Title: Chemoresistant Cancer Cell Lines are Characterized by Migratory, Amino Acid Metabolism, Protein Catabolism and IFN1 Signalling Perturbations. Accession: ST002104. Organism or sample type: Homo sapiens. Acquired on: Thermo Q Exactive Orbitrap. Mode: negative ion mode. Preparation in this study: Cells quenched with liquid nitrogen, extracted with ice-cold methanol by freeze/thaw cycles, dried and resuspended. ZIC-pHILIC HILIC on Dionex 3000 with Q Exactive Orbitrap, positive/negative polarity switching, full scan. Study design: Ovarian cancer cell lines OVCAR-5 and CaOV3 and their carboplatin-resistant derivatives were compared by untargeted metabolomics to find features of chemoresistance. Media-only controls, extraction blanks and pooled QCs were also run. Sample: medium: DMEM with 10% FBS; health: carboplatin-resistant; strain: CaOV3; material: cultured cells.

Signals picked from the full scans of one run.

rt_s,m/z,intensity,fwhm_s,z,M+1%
677,309.047,1.3e6,19,-,-
679,429.153,7.2e5,11,-,-
680,189.040,3.4e6,16,-,-
680,401.663,2.9e6,48,-,-
680,216.113,2.3e6,18,-,-
680,145.034,6.2e5,12,-,-
680,418.930,5.8e5,22,-,-
681,403.661,3.0e6,41,-,-
681,176.002,2.6e6,15,-,-
681,371.021,2.2e6,18,1,19
681,399.665,1.5e6,19,-,-
681,415.011,1.0e6,21,-,-
681,287.065,8.0e5,16,-,-
681,436.992,2.1e6,16,-,-
681,476.985,8.5e5,18,-,-
681,238.095,7.5e5,18,-,-
681,89.020,7.2e5,13,-,-
681,116.050,6.7e5,15,-,-
681,96.935,5.8e5,28,-,-
683,542.957,8.6e5,16,-,-
683,385.944,7.9e5,17,-,-
683,176.071,6.4e5,78,-,-
684,365.948,7.5e5,18,-,-
685,438.926,7.3e5,11,-,-
687,236.759,3.6e6,23,-,-
687,222.098,9.2e5,12,-,-
688,214.798,1.5e6,19,-,-
690,212.800,1.2e6,18,-,-
691,216.795,9.4e5,17,-,-
691,318.724,7.4e5,35,-,-
691,118.897,1.8e6,27,-,-
692,238.756,6.2e5,18,-,-
693,300.758,6.0e5,56,-,-
694,190.955,7.2e5,21,-,-
695,145.003,7.9e5,13,-,-
698,145.028,3.8e6,4,-,-
699,401.369,6.2e5,10,-,-
700,212.999,1.2e6,88,-,-
700,144.981,6.7e5,7,-,-
700,1014.670,5.9e5,11,-,-
701,248.924,8.7e5,14,-,-
701,101.989,6.9e5,11,-,-
701,121.050,4.8e6,12,-,-
702,151.026,3.4e6,15,-,-
702,101.024,5.8e5,15,-,-
703,146.082,1.8e6,14,-,-
703,148.983,8.2e5,17,-,-
704,145.098,1.3e6,11,-,-
704,340.945,7.0e5,13,-,-
704,159.886,6.8e5,15,-,-
705,173.007,1.8e6,40,-,-
705,180.034,9.9e5,10,-,-
706,216.830,3.4e6,53,-,-
706,145.004,1.7e6,12,-,-
706,218.828,6.5e5,27,-,-
706,189.865,6.0e5,37,-,-
708,305.763,1.1e6,67,-,-
708,613.799,1.0e6,5,-,-
708,166.950,8.3e5,13,-,-
709,424.810,2.5e6,24,-,-
709,243.062,1.5e6,14,-,-
709,514.326,7.6e5,15,-,-
710,206.971,6.2e5,9,-,-
710,513.743,1.1e6,10,-,-
710,116.935,9.3e5,12,-,-
710,378.923,8.1e5,17,-,-
711,127.897,3.4e6,70,-,-
712,145.007,1.6e6,7,-,-
713,230.036,1.6e6,22,-,-
714,422.812,4.2e6,24,-,-
714,145.026,3.5e6,9,-,-
714,168.036,2.8e6,25,-,-
714,420.814,2.4e6,24,-,-
714,291.108,1.4e6,18,-,-
714,511.745,1.2e6,19,-,-
714,257.064,1.0e6,19,-,-
714,243.952,7.8e5,22,-,-
714,176.072,7.5e5,5,-,-
715,127.040,3.2e6,25,-,-
715,162.953,9.8e5,19,-,-
715,300.953,6.2e5,31,-,-
716,908.785,1.0e6,30,-,-
716,568.907,9.1e5,16,-,-
717,313.090,3.6e6,19,-,-
717,484.924,3.4e6,20,-,-
717,463.019,6.7e5,12,-,-
718,335.877,4.3e6,23,-,-
718,251.015,4.3e6,25,-,-
718,389.914,2.7e6,22,-,-
718,426.808,8.9e5,8,-,-
719,144.170,3.1e6,10,-,-
719,357.054,2.0e6,12,-,-
720,418.953,3.4e6,23,-,-
720,145.940,3.2e6,7,-,-
720,335.072,2.2e6,20,-,-
720,409.911,1.9e6,23,-,-
720,590.890,1.3e6,18,-,-
720,524.917,1.2e6,18,-,-
720,356.978,3.1e6,18,-,-
720,145.936,2.2e6,10,-,-
